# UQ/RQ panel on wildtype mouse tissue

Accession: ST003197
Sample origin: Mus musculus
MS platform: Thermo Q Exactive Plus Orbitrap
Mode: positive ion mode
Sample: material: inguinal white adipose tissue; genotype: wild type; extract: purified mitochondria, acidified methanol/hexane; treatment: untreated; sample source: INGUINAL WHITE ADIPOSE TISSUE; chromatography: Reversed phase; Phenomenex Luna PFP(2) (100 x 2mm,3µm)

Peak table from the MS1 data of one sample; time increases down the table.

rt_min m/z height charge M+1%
4.79 674.496 1.9e4 - -
4.79 693.650 1.8e4 - -
4.79 746.550 1.7e4 - -
4.79 675.493 1.7e4 - -
4.79 751.663 1.5e4 - -
4.80 668.607 6.0e4 1 46
4.80 878.755 5.5e4 - -
4.80 918.714 5.2e4 - -
4.80 945.727 5.1e4 - -
4.80 658.501 4.4e4 1 66
4.80 771.657 4.1e4 - -
4.80 967.748 3.1e4 - -
4.80 619.533 3.1e4 - -
4.80 954.775 2.8e4 - -
4.80 622.416 1.5e4 - -
4.81 652.546 7.6e4 - -
4.81 806.714 7.2e4 - -
4.81 797.667 5.2e4 1 77
4.81 657.497 4.6e4 - -
4.81 951.689 3.9e4 - -
4.81 783.640 2.9e4 - -
4.81 774.546 2.8e4 - -
4.81 673.481 2.5e4 - -
4.81 874.754 2.5e4 - -
4.81 707.491 2.1e4 - -
4.82 614.575 7.4e4 - -
4.82 700.561 6.7e4 - -
4.82 848.736 5.9e4 - -
4.82 703.543 3.2e4 - -
4.82 651.546 2.5e4 - -
4.82 776.573 2.3e4 - -
4.82 715.617 2.0e4 - -
4.82 701.602 2.0e4 - -
4.82 608.588 1.9e4 - -
4.82 649.613 1.7e4 - -
4.83 875.715 7.5e4 - -
4.83 743.592 6.3e4 - -
4.83 744.593 6.3e4 - -
4.83 672.614 5.1e4 1 47
4.83 740.649 4.7e4 1 62
4.83 644.499 4.6e4 - -
4.83 640.594 3.8e4 - -
4.83 782.643 3.3e4 - -
4.83 738.654 3.1e4 - -
4.83 713.636 3.0e4 - -
4.83 710.644 2.4e4 - -
4.83 833.725 2.1e4 - -
4.83 643.585 1.5e4 - -
4.84 683.493 7.0e4 - -
4.84 653.503 6.7e4 1 45
4.84 624.606 4.6e4 - -
4.84 949.684 4.4e4 - -
4.84 905.640 4.3e4 - -
4.84 600.462 4.1e4 - -
4.84 914.723 4.0e4 - -
4.84 771.610 3.7e4 - -
4.84 713.623 3.4e4 - -
4.84 730.655 3.0e4 - -
4.84 739.658 2.9e4 - -
4.84 733.491 2.8e4 - -
4.84 977.781 2.4e4 - -
4.84 720.640 2.0e4 - -
4.84 693.473 1.7e4 - -
4.84 707.649 1.6e4 - -
4.85 833.575 7.7e4 - -
4.85 836.559 6.9e4 - -
4.85 861.645 6.5e4 - -
4.85 823.687 6.1e4 1 79
4.85 842.680 5.7e4 - -
4.85 860.707 5.6e4 - -
4.85 705.642 5.3e4 - -
4.85 847.611 4.2e4 - -
4.85 898.761 4.1e4 - -
4.85 818.702 4.0e4 - -
4.85 931.666 3.9e4 - -
4.85 775.562 3.3e4 - -
4.85 879.609 3.2e4 - -
4.85 837.694 3.1e4 - -
4.85 761.568 2.8e4 - -
4.85 669.594 2.1e4 - -
4.85 838.572 2.0e4 - -
4.85 665.640 1.7e4 - -
4.86 887.676 5.9e4 1 72
4.86 718.591 5.2e4 - -
4.86 834.718 4.1e4 - -
4.86 621.445 3.7e4 - -
4.86 735.536 2.9e4 - -
4.87 902.743 7.0e4 1 69
4.87 663.277 6.9e4 - -
4.87 802.428 4.8e4 1 63
4.87 805.700 3.1e4 - -
4.87 663.156 2.4e4 - -
4.88 928.759 7.4e4 1 74
4.88 762.685 4.0e4 1 55
4.88 606.587 3.3e4 - -
4.88 600.466 3.3e4 - -
4.88 699.607 2.2e4 - -
4.89 901.725 4.9e4 - -
4.89 766.535 3.6e4 - -
4.89 954.784 3.1e4 - -
4.89 985.756 2.9e4 - -
4.89 847.628 2.2e4 - -
4.89 657.581 2.1e4 - -
4.90 959.740 5.5e4 - -
4.90 614.627 3.9e4 - -
4.90 626.588 1.9e4 - -
4.90 742.629 1.7e4 - -
4.90 669.607 1.7e4 - -
4.91 753.525 4.3e4 - -
4.91 820.731 4.2e4 - -
4.91 607.529 4.1e4 - -
4.91 629.605 3.6e4 - -
4.91 679.471 3.4e4 - -
4.91 723.505 3.2e4 - -
4.91 687.631 3.1e4 - -
4.91 968.749 3.0e4 - -
4.91 696.636 3.0e4 - -
4.91 752.656 2.8e4 - -
4.91 986.776 2.8e4 - -
4.91 625.599 2.6e4 - -
4.91 971.729 2.4e4 - -
4.91 649.624 2.3e4 - -
4.91 973.730 2.1e4 - -
4.91 611.357 1.8e4 - -
4.91 732.501 1.7e4 - -
4.91 746.550 1.7e4 - -
4.91 776.239 1.6e4 - -
4.91 623.390 1.5e4 - -
4.92 942.731 5.9e4 - -
4.92 963.772 3.1e4 - -
4.92 671.603 3.1e4 - -
4.92 722.666 2.6e4 - -
4.92 779.677 2.5e4 - -
4.92 676.628 2.0e4 - -
4.92 721.507 1.4e4 - -
4.93 864.271 4.1e4 - -
4.93 855.669 3.7e4 - -
4.93 866.270 2.7e4 - -
4.93 787.664 2.3e4 - -
4.93 635.621 2.0e4 - -
4.93 983.725 1.4e4 - -
4.93 768.116 1.4e4 - -
4.94 946.728 7.7e4 - -
4.94 804.679 7.4e4 1 57
4.94 718.666 5.4e4 - -
4.94 809.613 5.3e4 - -
4.94 784.643 4.3e4 - -
4.94 828.674 3.9e4 - -
4.94 757.610 3.3e4 - -
4.94 730.247 3.1e4 - -
4.94 694.657 2.9e4 - -
4.94 713.568 2.4e4 - -
4.94 950.784 2.1e4 - -
4.95 613.545 7.2e4 - -
4.95 951.673 6.8e4 - -
4.95 813.664 6.5e4 1 67
4.95 901.708 4.5e4 - -
4.95 734.626 4.4e4 - -
4.95 953.694 4.1e4 - -
4.95 770.636 3.6e4 - -
4.95 842.697 3.4e4 - -
4.95 653.510 3.3e4 - -
4.95 666.642 3.2e4 1 48
4.95 729.534 2.3e4 - -
4.95 659.507 2.3e4 - -
4.95 693.656 2.3e4 - -
4.95 655.579 2.0e4 - -
4.95 753.646 2.0e4 - -
4.95 709.385 2.0e4 1 40
4.95 697.628 1.8e4 - -
4.95 803.662 1.8e4 - -
4.95 623.613 1.7e4 - -
4.97 857.694 7.4e4 - -
4.97 799.696 5.7e4 - -
4.97 634.618 5.4e4 - -
4.97 814.654 4.8e4 - -
4.97 600.470 4.0e4 - -
4.97 659.514 2.9e4 - -
4.97 782.703 2.5e4 - -
4.97 675.494 2.4e4 1 48
4.97 704.519 2.3e4 - -
4.97 742.639 2.0e4 - -
4.97 765.705 1.9e4 - -
4.97 777.706 1.7e4 - -
4.97 747.555 1.6e4 - -
4.97 700.575 1.5e4 - -
4.98 796.661 3.9e4 - -
4.98 736.678 3.5e4 1 53
4.98 776.693 3.3e4 - -
4.98 957.708 3.2e4 - -
4.98 963.785 2.9e4 - -
4.98 661.500 2.4e4 - -
4.99 947.735 7.3e4 - -
4.99 898.754 6.0e4 - -
4.99 764.716 4.1e4 - -
4.99 678.637 4.0e4 1 41
4.99 726.614 3.0e4 - -
4.99 755.661 2.5e4 - -
4.99 754.655 2.5e4 - -
4.99 610.391 2.5e4 - -
4.99 748.693 2.3e4 - -
4.99 797.136 2.0e4 - -
4.99 987.781 1.6e4 - -
4.99 819.707 1.5e4 - -
5.00 799.686 5.2e4 1 72
5.00 605.529 4.6e4 - -
5.00 723.509 3.5e4 1 39
5.00 977.701 3.0e4 - -
5.00 734.697 3.0e4 - -
5.00 611.349 2.8e4 - -
5.00 656.504 2.0e4 - -
5.00 978.741 1.7e4 - -
5.01 642.604 7.1e4 - -
5.01 833.723 5.8e4 - -
5.01 876.756 5.4e4 - -
5.01 621.544 4.7e4 - -
5.01 768.676 4.0e4 - -
5.01 972.764 3.9e4 1 87
5.01 990.757 3.4e4 1 55
5.01 643.616 3.0e4 - -
5.01 647.566 2.4e4 - -
5.01 749.552 2.3e4 - -
5.01 956.793 2.3e4 - -
5.01 826.157 2.1e4 - -
5.01 995.722 1.7e4 - -
5.02 728.582 6.6e4 - -
5.02 806.688 6.6e4 1 68
5.02 838.668 5.0e4 - -
5.02 773.644 5.0e4 - -
5.02 848.748 4.7e4 - -
5.02 820.720 4.3e4 - -
5.02 668.629 3.3e4 - -
5.02 761.568 2.9e4 - -
5.02 757.661 2.3e4 - -
5.03 674.630 6.2e4 1 49
5.03 901.755 5.9e4 - -
5.03 741.658 5.2e4 - -
5.03 875.761 4.8e4 - -
5.03 784.672 4.0e4 - -
5.03 788.587 3.7e4 - -
5.03 655.520 3.1e4 - -
5.03 726.587 2.7e4 - -
5.03 783.688 2.2e4 - -
5.03 985.750 1.8e4 - -
5.03 700.199 1.4e4 - -
5.04 900.764 7.6e4 - -
5.04 962.779 5.9e4 - -
5.04 931.775 5.8e4 - -
5.04 815.640 5.5e4 1 74
5.04 746.586 3.4e4 - -
5.04 789.604 3.2e4 - -
5.04 656.525 2.8e4 - -
5.04 855.178 2.5e4 - -
5.04 817.685 2.4e4 - -
5.04 834.228 2.0e4 1 83
5.04 739.665 1.5e4 - -
5.04 659.607 1.5e4 - -
5.05 614.627 7.7e4 - -
5.05 720.611 7.1e4 1 53
5.05 951.704 6.0e4 1 73
5.05 967.740 5.7e4 - -
5.05 902.723 5.7e4 - -
5.05 752.511 5.4e4 - -
5.05 857.675 5.3e4 - -
5.05 928.739 5.0e4 - -
5.05 613.623 4.6e4 - -
5.05 716.535 4.3e4 - -
5.05 963.801 4.0e4 - -
5.05 957.684 3.9e4 - -
5.05 947.703 3.9e4 - -
5.05 725.562 3.7e4 - -
5.05 621.437 3.6e4 - -
5.05 970.771 3.5e4 - -
5.05 732.675 3.2e4 1 56
5.05 976.769 2.9e4 - -
5.05 727.465 2.4e4 - -
5.05 754.660 2.3e4 - -
5.05 669.620 2.1e4 - -
5.05 655.382 2.1e4 - -
5.05 742.533 2.1e4 - -
5.05 643.369 2.1e4 - -
5.05 689.521 2.0e4 - -
5.05 958.717 1.9e4 - -
5.05 707.671 1.7e4 - -
5.05 702.208 1.6e4 1 54
5.05 776.722 1.4e4 - -
5.06 694.593 7.5e4 1 53
5.06 969.750 5.6e4 - -
5.06 715.524 4.8e4 - -
5.06 699.559 4.4e4 1 69
5.06 670.615 3.8e4 - -
5.06 722.647 3.3e4 - -
5.06 775.575 2.4e4 - -
5.06 994.762 2.3e4 - -
5.06 673.531 2.2e4 - -
5.06 733.676 2.2e4 - -
5.06 752.679 1.9e4 - -
5.06 665.658 1.6e4 - -
5.07 884.199 3.0e4 - -
5.07 770.663 2.7e4 - -
5.07 724.667 2.3e4 - -
5.07 809.728 2.3e4 - -
5.07 823.725 1.9e4 - -
5.08 652.637 7.2e4 1 45
5.08 877.723 6.4e4 - -
5.08 903.741 5.1e4 - -
5.08 974.762 2.5e4 - -
5.08 849.774 2.1e4 - -
5.09 632.640 6.1e4 1 39
5.09 786.660 5.4e4 1 75
5.09 934.728 5.3e4 - -
5.09 960.752 4.1e4 - -
5.09 946.716 3.4e4 - -
5.09 790.713 2.3e4 - -
5.09 680.668 1.8e4 - -
5.09 988.799 1.8e4 - -
5.09 629.498 1.6e4 - -
5.09 657.594 1.6e4 - -
5.09 749.696 1.5e4 - -
5.10 846.735 5.7e4 - -
5.10 771.656 4.6e4 - -
5.10 743.628 4.1e4 - -
5.10 688.523 3.4e4 - -
5.10 760.669 2.5e4 - -
5.10 645.501 2.2e4 - -
5.10 792.726 1.8e4 1 72
5.10 795.700 1.5e4 - -
5.10 706.510 1.5e4 - -
5.11 755.546 6.4e4 1 50
5.11 739.573 5.1e4 - -
5.11 736.662 3.3e4 - -
5.11 635.459 3.2e4 - -
5.11 666.643 2.6e4 1 44
5.11 984.791 1.6e4 - -
5.12 815.674 4.5e4 1 68
5.12 913.219 2.2e4 - -
5.13 857.664 7.1e4 - -
5.13 806.691 6.9e4 - -
5.13 730.556 6.2e4 - -
5.13 815.682 5.4e4 1 57
5.13 810.729 5.1e4 - -
5.13 600.492 5.0e4 - -
5.13 613.614 4.2e4 - -
5.13 606.620 3.6e4 1 32
5.13 714.563 3.5e4 - -
5.13 764.702 3.1e4 - -
5.13 722.666 2.7e4 - -
5.13 635.562 2.5e4 - -
5.13 805.688 2.0e4 - -
5.13 605.408 1.9e4 - -
5.13 819.733 1.9e4 - -
5.13 699.408 1.6e4 - -
5.14 987.675 7.2e4 - -
5.14 971.701 6.5e4 - -
5.14 874.769 4.2e4 - -
5.14 780.677 4.1e4 - -
5.14 672.521 4.1e4 - -
5.14 804.671 4.0e4 - -
5.14 641.588 3.6e4 - -
5.14 825.707 3.4e4 - -
5.14 688.644 3.3e4 - -
5.14 669.537 3.2e4 1 51
5.14 973.724 3.1e4 - -
5.14 942.236 2.6e4 - -
5.14 689.645 2.6e4 1 55
5.14 748.548 2.4e4 - -
5.14 738.671 2.3e4 - -
5.14 733.538 1.5e4 - -
5.14 995.791 1.5e4 - -
5.14 633.629 1.4e4 - -
5.15 778.657 3.7e4 1 64
5.15 706.673 3.3e4 - -
5.15 616.469 3.3e4 - -
5.15 613.480 3.1e4 - -
5.16 634.454 7.4e4 - -
5.16 687.557 7.1e4 - -
5.16 824.709 2.8e4 - -
5.16 689.654 2.7e4 - -
5.16 975.743 2.6e4 - -
5.16 772.658 2.5e4 - -
5.16 773.659 2.1e4 - -
5.16 793.589 2.1e4 - -
5.16 743.638 1.9e4 - -
5.17 703.530 6.5e4 1 61
5.17 687.547 6.3e4 - -
5.17 801.711 5.0e4 - -
5.17 766.532 4.0e4 - -
5.17 814.666 3.7e4 - -
5.17 711.635 2.5e4 - -
5.17 787.648 2.4e4 - -
5.17 746.683 2.0e4 - -
5.17 664.646 1.9e4 - -
5.18 965.809 3.3e4 - -
5.18 997.729 3.2e4 - -
5.18 958.812 2.5e4 - -
5.18 800.672 2.3e4 - -
5.18 971.259 1.7e4 - -
5.18 720.678 1.6e4 - -
5.19 934.703 6.2e4 - -
5.19 615.492 5.1e4 - -
